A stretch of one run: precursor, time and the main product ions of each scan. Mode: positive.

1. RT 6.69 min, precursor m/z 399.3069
[399.3076] 100, [397.1783] 4, [310.2823] 18, [309.2774] 39, [296.2928] 4, [283.2575] 3, [271.0877] 4, [212.1133] 4, [189.0107] 4, [163.1192] 4, [146.1017] 4, [139.0659] 4, [129.0183] 5, [125.0982] 6, [113.0565] 4, [109.0998] 6, [109.0649] 4, [107.0734] 4, [99.0468] 8

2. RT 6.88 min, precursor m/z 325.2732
[252.1987] 2, [249.1938] 2, [188.2278] 3, [187.2254] 8, [186.2214] 100, [185.2056] 3, [184.2049] 7, [161.8680] 2, [159.1005] 2, [156.8478] 2, [140.0757] 2, [127.1073] 1, [121.1038] 3, [111.0100] 2, [109.1006] 2, [109.0714] 2, [97.0717] 2, [85.0999] 3, [81.0686] 2

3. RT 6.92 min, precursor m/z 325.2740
[311.3491] 2, [279.2709] 2, [271.1670] 2, [247.2473] 2, [223.0879] 2, [216.0268] 2, [188.2316] 2, [187.2251] 7, [186.2215] 100, [184.2063] 9, [174.1240] 2, [139.0756] 2, [128.1438] 2, [107.0860] 2, [93.0694] 3, [85.1030] 2

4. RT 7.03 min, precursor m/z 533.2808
[533.2791] 100, [531.3655] 6, [530.2858] 4, [527.1454] 3, [492.1953] 4, [434.1577] 3, [433.1564] 7, [405.1812] 3, [321.2439] 4, [320.2528] 3, [300.1129] 4, [275.1561] 3, [234.1186] 5, [233.1177] 7, [220.1115] 4, [215.1846] 3, [203.1128] 3, [195.0073] 3, [189.1097] 3, [181.0850] 5, [175.1082] 4, [165.0531] 3, [154.0966] 3, [148.8250] 4, [148.0777] 3, [144.0751] 4, [138.0301] 4, [97.1025] 4

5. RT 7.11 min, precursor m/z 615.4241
[615.4224] 100, [454.2699] 5, [419.3362] 5, [399.7791] 6, [337.2323] 9, [337.1957] 6, [318.1817] 6, [317.1718] 6, [315.1659] 5, [283.0840] 5, [282.2804] 5, [281.0938] 5, [271.2453] 6, [270.2590] 5, [257.1498] 5, [243.1446] 7, [239.1245] 9, [237.1638] 5, [181.1196] 5, [175.1497] 5, [163.1142] 5, [163.0786] 5, [145.0950] 5, [141.1119] 5, [133.1003] 5, [132.9765] 5, [109.0607] 6, [105.0676] 5

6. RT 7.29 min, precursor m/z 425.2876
[425.2862] 100, [351.1869] 5, [339.3351] 5, [325.3262] 5, [324.3268] 8, [311.2972] 6, [292.8947] 5, [269.1866] 5, [237.1088] 8, [231.2118] 5, [215.2080] 5, [190.0996] 5, [162.1367] 5, [121.0992] 5, [119.0916] 6, [107.0846] 11

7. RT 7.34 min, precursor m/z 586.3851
[551.2982] 12, [525.2874] 11, [507.2748] 11, [485.3546] 12, [481.2618] 13, [471.3285] 15, [465.2562] 13, [463.2504] 18, [430.2888] 11, [419.2261] 14, [413.2833] 14, [393.2092] 11, [377.2133] 43, [333.1875] 43, [317.1755] 16, [289.1638] 29, [283.1755] 13, [239.1471] 13, [232.1275] 16, [221.1346] 27, [199.0968] 14, [195.1221] 12, [177.1124] 36, [133.0861] 100, [117.0897] 17, [89.0577] 31

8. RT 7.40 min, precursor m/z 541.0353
[485.3399] 13, [471.3326] 12, [463.2492] 17, [437.2372] 17, [435.2202] 12, [421.2405] 24, [377.2133] 44, [375.1944] 11, [334.1912] 12, [333.1884] 45, [331.1789] 11, [289.1680] 18, [283.1756] 15, [239.1501] 12, [221.1390] 17, [195.1240] 12, [177.1125] 61, [175.0977] 11, [144.0716] 12, [133.0858] 100, [131.0676] 20, [117.0910] 14, [89.0596] 29

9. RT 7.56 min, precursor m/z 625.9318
[623.4143] 13, [623.0327] 22, [613.3661] 10, [569.3135] 9, [471.3358] 9, [457.3136] 9, [441.3265] 8, [421.2422] 21, [377.2167] 30, [334.1951] 9, [333.1901] 24, [287.1457] 9, [283.1744] 23, [265.1649] 13, [243.1189] 11, [225.2564] 9, [221.1379] 25, [211.0965] 10, [177.1113] 54, [175.0968] 12, [134.0877] 13, [133.0855] 100, [131.0693] 12, [124.0786] 9, [117.0901] 20, [90.0624] 9, [89.0598] 46, [85.0989] 12

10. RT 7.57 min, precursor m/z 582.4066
[569.3160] 14, [525.2880] 7, [471.3300] 8, [457.3164] 8, [441.3206] 8, [421.2395] 19, [419.2228] 17, [399.2689] 7, [377.2143] 32, [333.1875] 33, [313.3102] 7, [289.1612] 9, [283.1736] 16, [239.1494] 10, [221.1376] 20, [199.0941] 9, [188.1029] 7, [178.1153] 9, [177.1122] 70, [144.0752] 9, [133.0861] 100, [124.0802] 7, [89.0596] 33

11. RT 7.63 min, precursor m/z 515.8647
[501.3418] 10, [499.3601] 9, [485.3450] 8, [481.2605] 17, [471.3280] 10, [463.2531] 9, [427.2948] 8, [421.2385] 17, [419.2253] 11, [377.2140] 32, [375.1987] 12, [347.1656] 8, [333.1867] 37, [289.1624] 21, [283.1745] 15, [221.1373] 36, [177.1120] 48, [144.0779] 10, [134.0891] 10, [133.0858] 100, [131.0691] 9, [124.0833] 8, [117.0909] 14, [89.0596] 78

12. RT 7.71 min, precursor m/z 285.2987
[285.2975] 100, [201.2073] 26, [200.2005] 21, [176.9922] 27, [172.1691] 28, [149.1359] 19, [107.0774] 30, [102.0909] 59, [91.0517] 26, [88.0703] 21

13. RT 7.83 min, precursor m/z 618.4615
[618.4617] 100, [615.4340] 2, [558.0263] 3, [557.9956] 2, [540.0013] 8, [494.0070] 3, [477.9902] 10, [475.9931] 6, [393.9740] 4, [347.2143] 3, [319.1959] 2, [317.1722] 4, [311.0039] 2, [290.9251] 3, [287.2299] 2, [269.9351] 2, [207.1334] 2, [195.0985] 2, [189.0927] 2, [153.0473] 2, [135.1206] 2, [135.0772] 2, [129.0943] 2, [121.0629] 2, [103.0058] 2, [95.0844] 4, [87.9691] 2, [87.0488] 2

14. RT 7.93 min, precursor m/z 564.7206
[525.2878] 14, [501.3347] 14, [485.3510] 17, [481.2562] 20, [441.3312] 14, [421.2432] 37, [420.2293] 17, [419.2249] 17, [377.2129] 24, [333.1909] 15, [310.3078] 52, [309.3268] 17, [283.2848] 20, [283.1750] 38, [282.2796] 79, [276.1544] 19, [221.1377] 18, [177.1135] 37, [175.0960] 17, [144.0771] 23, [133.0861] 100, [117.0900] 14, [89.0605] 47

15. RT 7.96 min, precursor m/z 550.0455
[525.2864] 13, [507.2873] 17, [481.2600] 15, [465.2601] 14, [463.2533] 14, [443.2994] 13, [437.2329] 13, [421.2424] 26, [393.2106] 14, [377.2108] 34, [375.1969] 25, [333.1875] 19, [283.1752] 18, [221.1395] 21, [177.1117] 82, [134.0876] 23, [133.0855] 100, [117.0941] 14, [89.0602] 65

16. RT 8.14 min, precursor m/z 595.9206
[569.3145] 15, [543.3828] 7, [515.3550] 9, [463.2489] 8, [443.2969] 7, [441.3172] 6, [421.2419] 21, [419.2218] 8, [377.2151] 25, [333.1898] 26, [331.1724] 8, [327.2013] 7, [289.1623] 8, [283.1754] 18, [265.1653] 8, [221.1378] 15, [188.1028] 7, [177.1125] 69, [175.0941] 7, [146.0937] 8, [144.0768] 10, [133.0860] 100, [124.0795] 8, [117.0909] 12, [102.0682] 9, [89.0596] 55, [85.0995] 7

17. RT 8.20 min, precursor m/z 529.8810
[526.2903] 21, [525.2894] 64, [513.3721] 9, [482.2655] 10, [481.2606] 17, [471.3286] 11, [463.2507] 11, [443.2915] 11, [441.3199] 10, [421.2401] 27, [419.2234] 16, [377.2151] 33, [375.1963] 13, [333.1897] 27, [331.1743] 13, [283.1743] 21, [239.1474] 10, [221.1386] 25, [177.1125] 79, [175.0957] 10, [144.0755] 16, [134.0892] 14, [133.0861] 100, [102.0676] 12, [97.1001] 10, [89.0595] 64

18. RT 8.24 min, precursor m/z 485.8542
[483.3670] 18, [482.2629] 23, [481.2611] 100, [438.2392] 14, [437.2318] 33, [421.2412] 32, [419.2262] 14, [391.1883] 14, [377.2131] 41, [375.1996] 28, [349.1866] 15, [333.1871] 47, [331.1770] 16, [309.1893] 15, [289.1624] 20, [283.1736] 31, [239.1473] 14, [233.1153] 19, [221.1382] 18, [217.1084] 17, [199.0927] 14, [177.1122] 91, [175.1125] 25, [133.0847] 85, [89.0599] 67

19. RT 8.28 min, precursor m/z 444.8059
[444.8029] 69, [437.2283] 89, [399.2189] 61, [393.2066] 65, [381.3481] 48, [377.2161] 37, [297.2834] 81, [239.1816] 61, [191.1026] 46, [187.1101] 56, [182.9897] 57, [177.1124] 59, [173.0952] 56, [166.0933] 74, [161.0959] 70, [145.1032] 56, [125.0604] 67, [109.1045] 59, [97.0611] 100, [89.0615] 72

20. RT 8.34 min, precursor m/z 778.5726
[778.5727] 100, [776.9760] 1, [776.5375] 2, [775.6350] 1, [775.5319] 3, [775.4950] 2, [758.5880] 2, [740.0519] 1, [699.3884] 1, [652.4974] 1, [533.3777] 1, [501.2401] 1, [476.4051] 1, [383.1994] 1, [379.3167] 1, [329.1698] 1, [261.1443] 2, [237.1516] 2, [233.1763] 1, [208.1098] 1, [195.9649] 1, [177.1191] 1, [175.1315] 3, [133.0845] 1, [117.0900] 1, [115.0622] 1, [113.0587] 1, [87.0434] 1

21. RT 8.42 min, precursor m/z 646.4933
[646.4916] 100, [644.4755] 23, [643.4752] 18, [615.3480] 10, [541.3683] 9, [513.3521] 11, [491.4135] 9, [439.3380] 9, [393.2363] 12, [391.2027] 17, [373.2234] 12, [363.1699] 11, [347.2177] 19, [319.1799] 10, [317.1720] 13, [281.2076] 10, [274.9017] 11, [273.1940] 9, [268.1224] 10, [181.0863] 11, [179.1086] 9, [167.0924] 9, [159.1133] 9, [158.1265] 9, [123.0451] 10, [112.0426] 10, [111.0813] 11, [107.0860] 11

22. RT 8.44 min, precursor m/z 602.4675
[602.4705] 100, [599.4617] 30, [551.2875] 17, [543.4044] 22, [411.3671] 26, [345.2035] 61, [345.1737] 28, [321.1764] 15, [317.1812] 13, [314.2371] 16, [293.2765] 15, [263.1274] 21, [262.1527] 16, [255.2312] 15, [255.1166] 15, [253.1927] 18, [251.0962] 21, [234.2168] 18, [233.1118] 18, [233.0783] 15, [193.0903] 18, [183.0654] 15, [170.0408] 18, [163.1156] 19, [157.1048] 15, [146.1044] 16, [121.0680] 14, [95.0684] 17

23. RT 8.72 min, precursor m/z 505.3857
[505.3849] 100, [503.3717] 3, [503.2801] 3, [468.3459] 2, [457.2928] 3, [437.2883] 2, [436.8303] 2, [387.2487] 3, [381.2294] 2, [342.2616] 2, [258.1938] 7, [257.3255] 3, [257.1895] 22, [257.0756] 2, [255.0783] 2, [253.1418] 3, [247.1463] 2, [235.9570] 3, [227.1884] 3, [213.9563] 2, [207.0826] 2, [177.0926] 3, [97.0670] 3, [93.0687] 2

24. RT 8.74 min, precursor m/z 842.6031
[842.6000] 20, [840.6342] 7, [840.5598] 10, [728.4340] 7, [603.4116] 8, [585.3322] 7, [564.3783] 7, [563.3784] 9, [483.3735] 8, [449.2861] 7, [447.2921] 9, [422.1426] 7, [371.2337] 6, [371.1628] 7, [369.1874] 13, [367.2150] 7, [351.2116] 7, [293.2105] 7, [283.1562] 7, [279.1728] 7, [265.2505] 7, [251.1985] 7, [233.1706] 13, [228.1998] 13, [227.2006] 100, [157.1221] 7, [153.1239] 9, [117.0912] 20

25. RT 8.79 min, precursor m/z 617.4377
[617.4385] 100, [615.6281] 5, [615.5689] 10, [615.4241] 13, [540.0082] 3, [501.3685] 3, [431.3320] 3, [424.3214] 3, [409.3457] 4, [363.2117] 10, [361.1918] 4, [351.1784] 3, [333.1662] 20, [303.1591] 3, [279.2434] 3, [265.1074] 3, [263.1257] 4, [259.2165] 3, [259.1256] 3, [246.2250] 3, [240.1938] 4, [231.0936] 3, [229.0904] 3, [173.1255] 3, [150.1344] 3, [149.0951] 4, [123.0822] 3, [93.0710] 5

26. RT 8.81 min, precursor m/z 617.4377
[617.4348] 100, [615.5821] 12, [615.4226] 15, [573.3716] 5, [359.1951] 8, [335.1852] 10, [334.1649] 7, [333.1665] 71, [331.1498] 8, [327.2571] 5, [315.1715] 5, [313.1537] 5, [302.1752] 5, [284.1769] 5, [261.1374] 6, [235.1250] 5, [233.1112] 9, [233.0717] 6, [232.0907] 6, [201.1248] 7, [196.1095] 5, [183.0622] 6, [181.0818] 8, [171.1383] 16, [151.1072] 5, [143.0891] 5, [135.1148] 5, [97.0649] 7

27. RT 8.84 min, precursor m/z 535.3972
[535.3940] 54, [533.2981] 7, [532.3696] 12, [491.2756] 7, [489.3530] 7, [391.2007] 7, [365.1628] 7, [351.1338] 7, [336.2014] 7, [321.2522] 8, [308.2952] 7, [307.1564] 8, [299.3056] 7, [283.2784] 16, [282.2781] 100, [281.2952] 11, [280.2588] 10, [269.2578] 7, [262.2554] 7, [249.1870] 7, [217.1077] 7, [212.0958] 7, [190.1156] 8, [175.0981] 8, [162.0643] 7, [123.0198] 7, [101.0747] 7, [83.0764] 7

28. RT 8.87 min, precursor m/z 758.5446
[758.5464] 100, [756.9827] 14, [756.6332] 11, [755.5339] 22, [502.2849] 12, [501.2829] 25, [485.2928] 13, [463.2863] 11, [437.3166] 11, [401.2361] 14, [391.2110] 12, [334.1923] 11, [331.1448] 12, [300.2362] 13, [300.1431] 11, [293.1840] 12, [291.1651] 11, [256.1826] 12, [253.1572] 12, [245.1530] 14, [229.1228] 11, [227.2017] 14, [223.0991] 12, [192.1197] 11, [186.0462] 11, [181.0925] 13, [169.0822] 12, [165.0875] 11

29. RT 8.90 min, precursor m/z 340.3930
[340.3932] 100, [276.1938] 4, [227.1450] 4, [223.0934] 4, [202.0864] 4, [137.0979] 4, [128.1503] 6

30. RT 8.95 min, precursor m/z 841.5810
[841.5808] 21, [839.6266] 28, [839.5587] 18, [838.0929] 19, [696.4695] 19, [601.4720] 18, [591.3666] 32, [573.3639] 18, [531.4044] 23, [475.2894] 23, [429.2903] 18, [407.3156] 21, [387.2258] 24, [345.1006] 18, [339.1775] 20, [263.1678] 18, [258.2787] 18, [233.1731] 27, [228.1370] 21, [224.1481] 18, [204.1295] 22, [203.1308] 34, [181.0877] 35, [177.1194] 19, [157.1188] 27, [153.1266] 18, [88.0487] 25, [87.0440] 100

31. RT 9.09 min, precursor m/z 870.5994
[870.5965] 51, [868.6332] 26, [868.1228] 22, [867.3990] 21, [743.3605] 21, [656.4868] 27, [643.4315] 37, [637.4587] 19, [603.4608] 20, [591.3674] 23, [522.3752] 21, [372.2151] 20, [346.4297] 20, [345.1483] 19, [265.1534] 32, [261.1688] 62, [233.1724] 20, [229.1405] 31, [215.1657] 24, [203.1266] 47, [200.1182] 56, [177.1172] 20, [176.1412] 19, [171.1374] 71, [145.0839] 42, [105.0718] 20, [88.0459] 24, [87.0437] 100

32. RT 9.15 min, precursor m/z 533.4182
[533.4164] 100, [531.4021] 5, [531.3539] 3, [530.8471] 4, [475.2551] 3, [469.3216] 3, [443.2270] 3, [386.2823] 3, [375.2967] 5, [367.1701] 4, [352.3591] 3, [334.1719] 4, [323.1071] 4, [305.1087] 3, [300.1168] 3, [297.7754] 3, [282.2798] 10, [253.1456] 4, [249.1525] 5, [223.0971] 4, [196.1104] 3, [163.1172] 3, [159.0882] 3, [150.0954] 3, [147.0039] 3, [137.1030] 3, [111.0878] 4, [105.0696] 3

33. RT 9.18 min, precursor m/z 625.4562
[625.4631] 17, [623.4668] 50, [623.3535] 9, [623.0316] 8, [622.4162] 10, [622.0281] 37, [569.2980] 9, [563.3741] 10, [505.3375] 9, [495.3278] 11, [478.9792] 9, [447.2928] 10, [395.3646] 18, [381.2450] 7, [351.7204] 8, [345.2088] 10, [343.1876] 11, [341.2039] 13, [313.1985] 7, [277.1779] 7, [240.1449] 7, [233.1672] 26, [212.0977] 15, [211.0931] 100, [199.1390] 10, [158.9647] 8, [147.1155] 10, [109.1025] 8

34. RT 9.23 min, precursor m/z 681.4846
[679.5443] 18, [679.4586] 22, [678.4880] 14, [551.3271] 15, [527.4026] 21, [495.2655] 22, [487.3083] 12, [401.2338] 16, [400.2199] 11, [399.2179] 21, [343.1743] 11, [327.2290] 12, [313.2798] 11, [313.1484] 11, [283.2574] 11, [243.1422] 11, [235.1353] 11, [233.0778] 16, [215.1619] 12, [209.1140] 11, [195.0982] 16, [183.0987] 15, [172.1409] 24, [171.1743] 14, [171.1373] 100, [153.0921] 11, [127.1084] 10, [125.1002] 11

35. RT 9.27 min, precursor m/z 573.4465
[573.4443] 33, [571.4412] 7, [531.2993] 5, [459.4282] 7, [401.3690] 5, [335.2235] 5, [315.1796] 5, [289.1740] 14, [281.1035] 5, [275.1620] 24, [275.0926] 5, [269.2545] 5, [262.1486] 22, [261.1446] 100, [259.1325] 5, [253.2112] 5, [247.2073] 5, [232.1029] 5, [211.0877] 5, [209.0656] 6, [189.1475] 5, [183.0676] 5, [181.1274] 7, [175.1314] 5, [171.0782] 6, [164.1151] 6, [145.0996] 5, [139.0763] 6

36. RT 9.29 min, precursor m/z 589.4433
[589.4412] 100, [587.5518] 12, [587.4702] 6, [587.4229] 10, [553.4866] 5, [515.4232] 5, [441.2406] 5, [407.3440] 5, [395.3661] 15, [333.1560] 5, [329.1611] 7, [313.2596] 5, [279.1561] 9, [277.0716] 5, [263.1949] 5, [252.1826] 5, [227.0851] 5, [213.1704] 5, [211.0757] 5, [199.1698] 5, [189.1778] 5, [177.0925] 5, [175.1474] 6, [157.0322] 5, [145.1069] 5, [133.0891] 5, [109.1004] 5, [108.0876] 5

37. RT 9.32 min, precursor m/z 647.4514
[647.4504] 100, [645.4683] 56, [574.3857] 7, [505.3272] 10, [487.3154] 7, [467.3159] 14, [445.2725] 9, [429.2780] 9, [391.2794] 8, [389.2452] 11, [387.2404] 7, [372.2484] 7, [363.2120] 19, [353.1890] 11, [348.2259] 10, [347.2190] 8, [323.1417] 8, [313.1606] 8, [311.3026] 7, [263.1586] 14, [251.1366] 7, [235.1315] 7, [233.1707] 7, [211.0901] 8, [197.0785] 7, [175.1299] 15, [171.1371] 8, [117.0900] 20

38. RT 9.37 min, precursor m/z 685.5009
[685.4997] 44, [683.6285] 5, [683.5268] 6, [683.4825] 6, [682.5680] 4, [682.5212] 7, [429.2663] 9, [409.1022] 3, [403.2400] 9, [402.2339] 24, [402.1946] 4, [401.2295] 100, [399.2137] 5, [389.2246] 4, [377.2303] 9, [375.2166] 6, [375.1821] 6, [311.2926] 6, [299.0696] 4, [283.2602] 4, [265.1421] 4, [240.1018] 5, [181.0875] 4, [167.0521] 3, [145.1046] 4, [137.0607] 6, [117.0898] 3, [112.0847] 4

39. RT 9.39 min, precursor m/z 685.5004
[685.5037] 41, [683.6442] 5, [683.4907] 10, [624.9291] 3, [432.2821] 3, [431.2844] 4, [403.2325] 6, [402.2314] 21, [401.2295] 100, [399.2219] 6, [377.2247] 6, [375.2149] 4, [371.2048] 3, [323.1387] 3, [317.1771] 5, [311.2955] 4, [311.1627] 4, [310.2851] 5, [283.2598] 4, [251.1269] 4, [245.1456] 5, [233.1695] 4, [193.1204] 4, [179.1046] 3, [167.1113] 4, [139.1154] 4, [135.1302] 4, [135.0793] 3

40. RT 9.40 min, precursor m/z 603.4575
[603.4581] 30, [601.5637] 6, [601.5121] 6, [601.4686] 15, [601.4556] 8, [431.3000] 5, [349.2276] 6, [348.2236] 24, [348.1800] 5, [347.2188] 100, [328.2926] 5, [320.2312] 6, [320.1861] 6, [319.1828] 10, [318.0079] 5, [317.1715] 6, [301.1728] 6, [291.1672] 7, [257.1883] 5, [227.2114] 5, [223.0943] 5, [202.0074] 4, [183.0546] 5, [175.0844] 4, [171.1373] 7, [133.0880] 5, [109.1040] 6, [105.0065] 5

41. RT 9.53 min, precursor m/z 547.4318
[547.4312] 21, [545.4586] 1, [544.4050] 1, [502.4032] 1, [405.0916] 1, [383.3047] 2, [323.1394] 1, [322.9659] 1, [313.1312] 1, [298.3424] 2, [295.2056] 1, [275.1259] 1, [269.1693] 2, [265.1669] 3, [264.1640] 18, [263.1611] 100, [261.1436] 1, [233.0779] 1, [223.1615] 1, [196.2126] 2, [195.9662] 1, [181.0811] 2, [127.1107] 1, [123.0749] 1, [109.0660] 2, [101.0689] 1, [97.0649] 2, [85.0280] 1

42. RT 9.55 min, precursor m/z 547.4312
[547.4326] 16, [545.4178] 7, [545.3581] 2, [512.1314] 3, [355.2952] 3, [351.2527] 3, [341.2031] 3, [318.2057] 3, [298.3472] 2, [295.8965] 2, [285.1241] 2, [283.0129] 3, [264.2097] 3, [264.1648] 16, [263.1621] 100, [261.1494] 4, [259.1104] 2, [235.1770] 2, [233.0844] 3, [217.1190] 3, [207.0619] 3, [193.0087] 5, [183.1024] 3, [182.8950] 3, [176.8352] 2, [167.0902] 3, [109.0668] 3, [81.0701] 3

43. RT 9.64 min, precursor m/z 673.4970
[673.5013] 100, [671.4951] 26, [613.5773] 9, [457.3681] 8, [417.2606] 8, [409.2271] 8, [389.2263] 11, [377.2231] 13, [371.2123] 10, [367.1624] 13, [366.1736] 8, [361.2407] 14, [361.2055] 9, [333.1634] 15, [331.1530] 14, [329.1470] 9, [311.2923] 12, [307.2822] 16, [272.1512] 8, [237.1104] 9, [209.1163] 15, [199.1671] 38, [197.1625] 8, [197.0926] 9, [181.0820] 14, [177.1111] 9, [168.0985] 8, [117.0939] 10

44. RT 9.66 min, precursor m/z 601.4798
[601.4788] 31, [599.5333] 5, [599.4465] 6, [347.2177] 15, [322.2445] 5, [319.2273] 5, [297.0228] 5, [289.1819] 6, [283.2633] 7, [262.1501] 10, [261.1460] 100, [255.1199] 5, [251.1276] 5, [237.0107] 5, [223.1265] 5, [221.1527] 5, [216.1322] 5, [213.0022] 5, [205.1101] 5, [187.0422] 5, [183.1166] 5, [182.0833] 5, [181.0850] 5, [163.1093] 5, [155.0374] 6, [111.1149] 6, [107.0870] 6, [99.0787] 5

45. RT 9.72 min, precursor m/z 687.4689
[687.4678] 100, [685.5249] 15, [685.4346] 57, [684.5431] 30, [679.4521] 9, [630.4716] 9, [507.5191] 10, [487.3173] 9, [467.3550] 10, [447.2816] 12, [431.2804] 28, [404.2468] 9, [403.2475] 23, [401.2294] 17, [377.2334] 9, [372.2425] 12, [371.2399] 9, [361.2349] 9, [342.7217] 9, [333.1706] 9, [319.2305] 13, [313.1989] 13, [282.2602] 9, [243.1756] 10, [186.1171] 12, [163.0724] 12, [151.0756] 8, [149.0921] 8

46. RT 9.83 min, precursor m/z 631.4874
[631.4824] 17, [629.4725] 8, [585.3986] 9, [412.3639] 10, [368.9551] 9, [348.2212] 16, [347.2183] 100, [345.2002] 6, [329.1486] 11, [320.1963] 7, [319.1878] 18, [317.1754] 6, [301.1722] 8, [293.1292] 6, [289.1807] 6, [283.2638] 8, [275.1224] 6, [269.2394] 8, [259.1653] 7, [255.1231] 9, [235.1345] 8, [227.2040] 10, [209.0761] 7, [199.1612] 9, [193.1619] 6, [155.1065] 6, [151.9825] 6, [149.0968] 7

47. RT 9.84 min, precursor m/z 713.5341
[713.5310] 48, [711.5954] 7, [711.5357] 8, [711.5172] 5, [710.5521] 6, [678.3673] 7, [669.9474] 5, [493.4375] 6, [431.2762] 6, [429.2684] 7, [427.2524] 6, [409.2715] 5, [403.2338] 7, [402.2332] 29, [401.2291] 100, [373.2042] 7, [351.2316] 9, [350.2097] 6, [347.1938] 6, [317.1740] 5, [243.1665] 6, [210.1287] 6, [189.0874] 6, [179.1020] 7, [165.0531] 6, [153.0625] 8, [149.0242] 6, [111.0771] 6

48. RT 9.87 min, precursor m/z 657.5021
[655.4866] 11, [655.4266] 10, [603.5222] 6, [452.2267] 7, [359.2197] 6, [347.2252] 8, [318.1761] 25, [317.1737] 100, [315.1600] 9, [309.2809] 7, [305.2195] 6, [295.8981] 8, [281.2463] 11, [265.1425] 9, [249.2220] 6, [237.1394] 6, [230.1355] 7, [210.1286] 6, [209.0919] 6, [193.0801] 10, [191.0287] 7, [190.1709] 6, [156.0108] 7, [151.0561] 7, [150.0958] 6, [97.1024] 7, [93.0636] 6, [83.0566] 6

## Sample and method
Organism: Homo sapiens
Acquired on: maXis
Sample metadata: clinical group: transplant recipients, chronic illness; side: Right; method: reverse phase C18, ESI positive, maXis Impact HD; extract: methanol 100%; treatment: immunosuppressant therapy after organ transplant; time: lab visit; material: hand skin swab
Dataset: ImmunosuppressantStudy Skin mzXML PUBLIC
